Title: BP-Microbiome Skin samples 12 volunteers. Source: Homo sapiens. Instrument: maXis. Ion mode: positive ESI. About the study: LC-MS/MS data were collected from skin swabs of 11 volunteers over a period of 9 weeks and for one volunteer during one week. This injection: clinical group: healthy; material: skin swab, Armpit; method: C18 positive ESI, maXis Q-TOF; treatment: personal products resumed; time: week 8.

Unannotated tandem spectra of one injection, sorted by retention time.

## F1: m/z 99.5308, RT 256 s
mass_to_charge = { 79.0171,81.5175,88.0245,88.5236,90.5248,93.9979,99.5314 };
height = { 37,38,90,43,40,8,100 };

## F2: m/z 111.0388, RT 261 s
mass_to_charge = { 79.0179,87.0002,88.0249,96.0091,96.9660,97.0247,98.0751,100.0310,109.0376,111.0374 };
height = { 100,99,90,81,78,83,68,81,100,76 };

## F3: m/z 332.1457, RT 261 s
mass_to_charge = { 115.0381,137.0585,137.0982,149.0570,150.0844,162.0472,163.0407,282.1687,299.1083,314.0884 };
height = { 40,35,50,100,48,42,40,50,43,36 };

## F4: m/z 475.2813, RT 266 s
mass_to_charge = { 96.9249,99.0411,153.0900,202.1348,279.2246,328.0542,402.9017,407.2346,433.0939,475.2762 };
height = { 39,44,37,40,35,36,36,38,42,100 };

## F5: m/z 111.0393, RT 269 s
mass_to_charge = { 99.0165,108.9962 };
height = { 100,52 };

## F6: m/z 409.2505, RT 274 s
mass_to_charge = { 93.0751,167.0811,199.0267,234.9367,293.1324,293.2141,312.1960,333.9420,350.6900,367.3295 };
height = { 100,82,58,83,74,59,100,62,67,78 };

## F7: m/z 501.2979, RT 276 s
mass_to_charge = { 115.1107,162.0202,167.1109,173.1348,183.1390,212.0957,305.2507,323.2579,415.1961,501.2987 };
height = { 13,21,12,12,11,11,11,33,13,100 };

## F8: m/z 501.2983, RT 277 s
mass_to_charge = { 116.0210,135.1270,173.1295,223.1342,260.9391,305.2454,366.8153,398.2706,498.4982,501.2977 };
height = { 29,26,23,22,21,26,20,33,28,100 };

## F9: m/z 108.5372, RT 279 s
mass_to_charge = { 98.5114 };
height = { 100 };

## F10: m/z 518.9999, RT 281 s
mass_to_charge = { 221.1386,227.9420,237.1571,239.1265,301.1989,364.2196,483.3686,507.4988,510.4949,519.0042 };
height = { 42,58,42,52,70,45,48,100,67,47 };

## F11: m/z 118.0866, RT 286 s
mass_to_charge = { 93.0406,118.0858 };
height = { 13,100 };

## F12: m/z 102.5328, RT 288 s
mass_to_charge = { 79.0168,82.0371,88.0221,97.0228 };
height = { 100,20,46,52 };

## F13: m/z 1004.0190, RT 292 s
mass_to_charge = { 180.0743,209.0810,427.2269,672.0189,693.0672,694.1928,778.7524,856.4198,930.4573,943.9835 };
height = { 50,42,47,56,43,61,43,43,49,100 };

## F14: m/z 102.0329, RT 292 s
mass_to_charge = { 83.0702,88.0213,97.0287,100.0338 };
height = { 3,100,37,38 };

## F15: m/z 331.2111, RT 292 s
mass_to_charge = { 96.0890,143.1050,149.0601,171.1083,189.1128,190.1207,198.1330,279.1934,280.2020,313.1956 };
height = { 17,18,100,24,35,22,19,17,18,19 };

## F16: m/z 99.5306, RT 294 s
mass_to_charge = { 97.0267,98.0181 };
height = { 100,85 };

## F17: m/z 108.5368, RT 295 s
mass_to_charge = { 90.5343,90.9434,97.5149,98.0122,98.5099 };
height = { 35,29,37,46,100 };

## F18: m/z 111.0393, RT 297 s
mass_to_charge = { 74.9379,87.0049,88.0231,99.0145,108.8633,111.0391 };
height = { 54,57,100,33,20,41 };

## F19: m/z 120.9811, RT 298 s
mass_to_charge = { 88.0305,102.0159,102.0339,102.9718,102.9879,110.0405 };
height = { 100,95,95,70,91,9 };

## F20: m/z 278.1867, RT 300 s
mass_to_charge = { 98.9867,149.0220,161.0012,193.1007,220.9439,221.0262,221.1237,232.1629,260.1464,261.1381 };
height = { 40,100,34,53,50,45,77,53,47,41 };

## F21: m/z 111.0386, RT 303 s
mass_to_charge = { 79.0199,82.0173,87.0021,88.0230,97.0301,98.0751 };
height = { 51,42,47,56,100,56 };

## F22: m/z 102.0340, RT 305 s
mass_to_charge = { 78.9906,79.0202,88.0216,97.0276,99.9305 };
height = { 48,39,100,54,20 };

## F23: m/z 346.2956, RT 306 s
mass_to_charge = { 83.0413,87.0281,165.0880,227.2003,228.2122,241.2307,251.2056,277.9937,344.2806,346.2986 };
height = { 46,45,51,77,42,50,58,41,100,86 };

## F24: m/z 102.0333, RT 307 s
mass_to_charge = { 79.0154,88.0235,97.0306 };
height = { 50,100,62 };

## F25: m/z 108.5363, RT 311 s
mass_to_charge = { 78.1606,87.0041,87.0522,98.5113,99.5116,99.5309,108.5380 };
height = { 5,62,7,100,15,48,54 };

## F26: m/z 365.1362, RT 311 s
mass_to_charge = { 82.9453,110.1031,195.1171,259.0064,267.9701,278.8860,279.1417,329.2254,363.1834,363.2187 };
height = { 59,68,87,71,100,96,67,70,81,57 };

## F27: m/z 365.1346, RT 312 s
mass_to_charge = { 80.9460,157.8988,197.0071,217.1425,292.1871,319.1432,347.2440,349.2323,363.1809,365.1374 };
height = { 65,66,75,57,69,70,74,56,65,100 };

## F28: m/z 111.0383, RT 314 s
mass_to_charge = { 88.0231,111.0396 };
height = { 100,90 };

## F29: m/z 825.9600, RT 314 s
mass_to_charge = { 151.0725,245.8999,346.9367,365.2372,543.9760,548.8784,729.2776,801.2133,808.4996,825.9661 };
height = { 42,70,55,50,45,57,44,44,46,100 };

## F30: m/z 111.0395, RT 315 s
mass_to_charge = { 79.0171,88.0230,89.0256,90.8599,97.0091,97.0288,99.0125,99.0897,100.0318,111.0395 };
height = { 46,53,49,21,45,47,38,43,100,29 };
